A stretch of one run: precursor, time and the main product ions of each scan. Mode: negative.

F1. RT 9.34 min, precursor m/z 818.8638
{"m_z": [126.9051, 196.8428],
 "y": [100, 5]}

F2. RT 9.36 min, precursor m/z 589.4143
{"m_z": [112.9864, 126.9059, 239.2010, 240.2032, 255.1957, 255.2338, 256.2326, 257.2137, 331.1965, 333.2063, 333.2148, 349.2047, 350.2091, 589.4140],
 "y": [5, 3, 41, 2, 16, 7, 3, 4, 4, 2, 2, 28, 5, 100]}

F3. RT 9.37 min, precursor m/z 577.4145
{"m_z": [126.9053, 227.2029, 229.1792, 243.1958, 244.2019, 257.2115, 258.2166, 319.1956, 333.2126, 347.2251, 349.2031, 350.2099, 575.4448, 577.4133],
 "y": [10, 22, 11, 100, 23, 39, 13, 5, 8, 6, 14, 8, 6, 54]}

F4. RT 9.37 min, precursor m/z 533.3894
{"m_z": [126.9050, 127.0024, 213.1860, 214.1919, 255.2365, 319.1921, 473.3856, 474.3858, 475.3793, 533.3883],
 "y": [48, 5, 68, 6, 5, 5, 100, 36, 12, 34]}

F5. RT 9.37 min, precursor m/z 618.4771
{"m_z": [126.9051, 363.1856, 531.3749, 532.3722, 601.4464, 603.4556, 618.4786],
 "y": [73, 47, 45, 32, 38, 16, 100]}

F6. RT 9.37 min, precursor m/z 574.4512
{"m_z": [126.9057, 227.2014, 243.1966, 349.2084, 574.4517],
 "y": [37, 20, 40, 62, 100]}

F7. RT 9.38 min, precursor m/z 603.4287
{"m_z": [126.9052, 253.2186, 257.2112, 333.1761, 349.2035, 350.2127, 603.4289],
 "y": [100, 31, 11, 10, 73, 9, 60]}

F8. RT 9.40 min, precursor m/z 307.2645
{"m_z": [126.9052, 307.2648],
 "y": [3, 100]}

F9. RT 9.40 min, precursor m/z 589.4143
{"m_z": [239.2021, 240.2041, 241.2166, 255.1960, 255.2312, 256.2368, 307.2669, 333.2121, 349.2063, 350.2059, 510.2552, 589.4135],
 "y": [51, 8, 3, 13, 9, 3, 2, 5, 40, 6, 3, 100]}

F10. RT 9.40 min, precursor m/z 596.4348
{"m_z": [126.9053, 183.1134, 360.2230, 533.3501, 534.3485, 535.3498, 596.4358],
 "y": [6, 7, 5, 14, 9, 5, 100]}

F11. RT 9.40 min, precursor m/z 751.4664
{"m_z": [126.9044, 751.4687],
 "y": [94, 100]}

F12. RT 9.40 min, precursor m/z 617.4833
{"m_z": [126.9043, 363.1846, 364.1885, 531.3704, 532.3710, 533.3833, 601.4496, 602.4538, 603.4251, 617.4838],
 "y": [100, 53, 27, 58, 14, 25, 65, 32, 20, 23]}

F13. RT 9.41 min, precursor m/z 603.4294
{"m_z": [126.9047, 253.2178, 254.2196, 257.2145, 281.2476, 349.2044, 350.2081, 603.4368],
 "y": [100, 25, 12, 17, 13, 76, 14, 38]}

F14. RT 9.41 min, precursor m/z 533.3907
{"m_z": [126.9053, 213.1854, 455.8608, 473.3838, 474.3877, 533.3865],
 "y": [10, 18, 6, 100, 45, 21]}

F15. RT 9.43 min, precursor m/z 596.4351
{"m_z": [126.9051, 531.3695, 533.3517, 534.3493, 596.4354],
 "y": [15, 13, 68, 11, 100]}

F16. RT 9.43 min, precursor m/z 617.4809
{"m_z": [126.9054, 283.2486, 363.1819, 365.1785, 531.3719, 533.3683, 601.4479, 602.4487],
 "y": [100, 9, 37, 10, 33, 11, 42, 16]}

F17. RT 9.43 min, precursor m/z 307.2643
{"m_z": [307.2647],
 "y": [100]}

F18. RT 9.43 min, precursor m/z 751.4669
{"m_z": [126.9051, 529.2498, 751.4690],
 "y": [100, 5, 43]}

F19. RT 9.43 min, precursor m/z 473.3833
{"m_z": [473.3852],
 "y": [100]}

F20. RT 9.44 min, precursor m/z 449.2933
{"m_z": [363.1841, 364.1882, 433.2604],
 "y": [100, 66, 59]}

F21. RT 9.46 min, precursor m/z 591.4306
{"m_z": [126.9047, 239.2039, 257.2123, 258.2175, 333.2131, 591.4308],
 "y": [10, 4, 100, 12, 11, 20]}

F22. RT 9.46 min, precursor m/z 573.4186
{"m_z": [126.9054, 239.2007, 333.2127, 334.2156, 509.2601, 528.9473, 573.4191],
 "y": [16, 31, 100, 24, 16, 15, 65]}

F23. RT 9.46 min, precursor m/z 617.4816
{"m_z": [126.9055, 363.1855, 364.1864, 531.3773, 532.3718, 601.4494, 602.4536],
 "y": [100, 83, 14, 26, 18, 35, 32]}

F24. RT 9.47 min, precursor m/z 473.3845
{"m_z": [473.3853],
 "y": [100]}

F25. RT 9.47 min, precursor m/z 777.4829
{"m_z": [126.9049, 777.4828],
 "y": [77, 100]}

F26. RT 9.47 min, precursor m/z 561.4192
{"m_z": [112.9847, 126.9045, 227.1989, 229.1772, 241.2157, 243.1963, 255.2320, 307.2666, 319.1937, 333.2137, 334.2130, 561.4183],
 "y": [15, 17, 31, 27, 44, 22, 51, 14, 24, 47, 18, 100]}

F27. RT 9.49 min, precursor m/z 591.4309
{"m_z": [126.9054, 243.1978, 257.2123, 258.2168, 333.2104, 349.2065, 589.4173, 591.4298],
 "y": [17, 6, 100, 11, 9, 4, 5, 39]}

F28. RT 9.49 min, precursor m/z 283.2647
{"m_z": [282.2511, 283.2640],
 "y": [80, 100]}

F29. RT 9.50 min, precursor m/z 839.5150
{"m_z": [126.9047, 225.0072, 293.1526, 303.2263, 473.6799],
 "y": [100, 58, 59, 60, 64]}

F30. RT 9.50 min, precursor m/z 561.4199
{"m_z": [126.9039, 225.1870, 227.1997, 229.1817, 239.2016, 241.2185, 243.1977, 255.2319, 307.1533, 319.1922, 333.2075, 334.2146, 561.4197],
 "y": [21, 40, 29, 12, 24, 27, 10, 41, 22, 39, 60, 10, 100]}

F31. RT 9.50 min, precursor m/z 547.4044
{"m_z": [126.9057, 213.1860, 214.1895, 216.8347, 227.2003, 327.2708, 333.2101, 547.4011],
 "y": [10, 100, 13, 11, 10, 9, 40, 64]}

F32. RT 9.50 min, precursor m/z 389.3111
{"m_z": [329.2895],
 "y": [100]}

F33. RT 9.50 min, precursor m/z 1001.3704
{"m_z": [126.9047, 591.4299, 874.4551, 999.5444, 1001.3693],
 "y": [29, 10, 11, 9, 100]}

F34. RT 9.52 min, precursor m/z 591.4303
{"m_z": [126.9048, 241.2173, 242.2224, 243.1996, 257.2126, 258.2167, 307.2643, 331.1939, 333.2103, 334.2132, 349.2050, 350.2091, 533.3500, 591.4297],
 "y": [10, 29, 3, 2, 44, 10, 2, 2, 5, 3, 35, 6, 2, 100]}

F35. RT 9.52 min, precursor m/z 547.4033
{"m_z": [172.8434, 174.8427, 213.1880, 214.1846, 227.2026, 319.1984, 333.2126, 547.4042],
 "y": [10, 11, 71, 15, 64, 17, 13, 100]}

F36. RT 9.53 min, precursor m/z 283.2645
{"m_z": [282.2515, 283.2531, 283.2657],
 "y": [56, 17, 100]}

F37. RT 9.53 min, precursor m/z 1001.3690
{"m_z": [126.9050, 591.4329, 1001.3690],
 "y": [28, 9, 100]}

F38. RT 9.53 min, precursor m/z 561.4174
{"m_z": [126.9065, 225.1856, 226.1912, 227.1906, 227.2041, 239.1993, 255.2336, 307.1567, 319.1974, 333.2134, 334.2155, 559.3976, 561.4232],
 "y": [38, 24, 19, 21, 22, 69, 42, 28, 37, 25, 27, 27, 100]}

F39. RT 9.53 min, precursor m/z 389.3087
{"m_z": [329.2874],
 "y": [100]}

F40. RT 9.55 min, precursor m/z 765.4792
{"m_z": [126.9045, 152.9969, 225.0074, 253.2170, 301.2185, 529.2565, 530.2628, 765.4813],
 "y": [1, 1, 1, 2, 1, 6, 1, 100]}

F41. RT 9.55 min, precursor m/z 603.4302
{"m_z": [126.9047, 240.2051, 253.2166, 254.2249, 331.1949, 349.2066, 350.2098, 603.4291],
 "y": [13, 3, 47, 4, 5, 34, 11, 100]}

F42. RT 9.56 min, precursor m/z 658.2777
{"m_z": [126.9047, 157.0703, 448.2455, 612.3277],
 "y": [100, 8, 8, 10]}

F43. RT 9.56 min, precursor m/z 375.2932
{"m_z": [281.2504, 299.0308],
 "y": [100, 97]}

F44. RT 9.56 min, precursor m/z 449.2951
{"m_z": [126.9059, 363.1840, 364.1812, 433.2427, 433.2647],
 "y": [16, 100, 17, 33, 75]}

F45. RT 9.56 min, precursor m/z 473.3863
{"m_z": [126.9058, 473.3839],
 "y": [35, 100]}

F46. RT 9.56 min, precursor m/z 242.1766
{"m_z": [130.9781, 225.1478, 242.1768],
 "y": [76, 100, 79]}

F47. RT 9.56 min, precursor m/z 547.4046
{"m_z": [126.9048, 213.1855, 227.2005, 319.1970, 547.4041],
 "y": [24, 20, 100, 20, 33]}

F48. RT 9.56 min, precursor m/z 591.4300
{"m_z": [126.9053, 161.1012, 239.2001, 241.2174, 242.2182, 243.1950, 257.2142, 333.2064, 349.2057, 350.2090, 443.2418, 589.4174, 591.4286],
 "y": [5, 4, 4, 27, 4, 3, 14, 3, 25, 8, 3, 5, 100]}

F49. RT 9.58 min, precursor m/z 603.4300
{"m_z": [126.9053, 239.2016, 253.2167, 254.2196, 331.1953, 349.2063, 350.2122, 363.2237, 603.4316],
 "y": [20, 7, 43, 7, 5, 25, 3, 3, 100]}

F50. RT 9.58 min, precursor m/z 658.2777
{"m_z": [126.9049, 221.1526, 284.2597],
 "y": [100, 18, 20]}

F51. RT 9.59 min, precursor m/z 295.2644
{"m_z": [295.2653],
 "y": [100]}

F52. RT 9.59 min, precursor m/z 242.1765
{"m_z": [225.1507, 242.1762],
 "y": [100, 69]}

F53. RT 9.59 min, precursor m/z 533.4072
{"m_z": [126.9049, 203.0766, 467.8735, 473.3851, 474.3886, 475.3872],
 "y": [22, 5, 7, 100, 30, 21]}

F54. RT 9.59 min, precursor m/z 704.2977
{"m_z": [126.9012, 126.9052, 641.5651, 642.5793],
 "y": [40, 48, 36, 100]}

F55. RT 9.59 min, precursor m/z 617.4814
{"m_z": [126.9041, 363.1849, 364.1845, 365.1881, 531.3719, 532.3770, 601.4481, 602.4490, 615.4487, 617.4789],
 "y": [34, 100, 58, 27, 68, 62, 42, 23, 24, 23]}

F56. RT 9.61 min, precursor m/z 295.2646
{"m_z": [216.6030, 295.2648],
 "y": [4, 100]}

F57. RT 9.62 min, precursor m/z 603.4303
{"m_z": [126.9048, 239.2013, 253.2172, 254.2226, 349.2054, 350.2006, 603.4310],
 "y": [23, 5, 21, 4, 22, 8, 100]}

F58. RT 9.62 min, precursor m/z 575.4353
{"m_z": [227.2004, 239.2001, 241.2179, 242.2168, 252.7475, 333.2112, 334.2161, 366.1652, 510.2655, 575.4329],
 "y": [12, 12, 63, 6, 8, 100, 21, 6, 7, 83]}

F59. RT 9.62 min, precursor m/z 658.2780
{"m_z": [126.9048, 656.4560],
 "y": [100, 25]}

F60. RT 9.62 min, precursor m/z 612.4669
{"m_z": [126.9058, 281.2498, 282.2542, 283.2659, 533.3455, 534.3533, 612.4692],
 "y": [7, 100, 26, 11, 20, 22, 78]}

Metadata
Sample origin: Asparagopsis taxiformis
Instrument: Bruker timsTOF
Study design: Seasonal survey of the red alga Asparagopsis taxiformis at Mediterranean sites, linking metabolite profiles to season and seawater temperature. Extracts of gametophytes were separated into crude and vacuum liquid chromatography fractions and profiled by LC-MS/MS.
Sample: time: Winter; material: gametophyte thalli; sampling year: 2021; extract: crude extract; sample source: sample
Data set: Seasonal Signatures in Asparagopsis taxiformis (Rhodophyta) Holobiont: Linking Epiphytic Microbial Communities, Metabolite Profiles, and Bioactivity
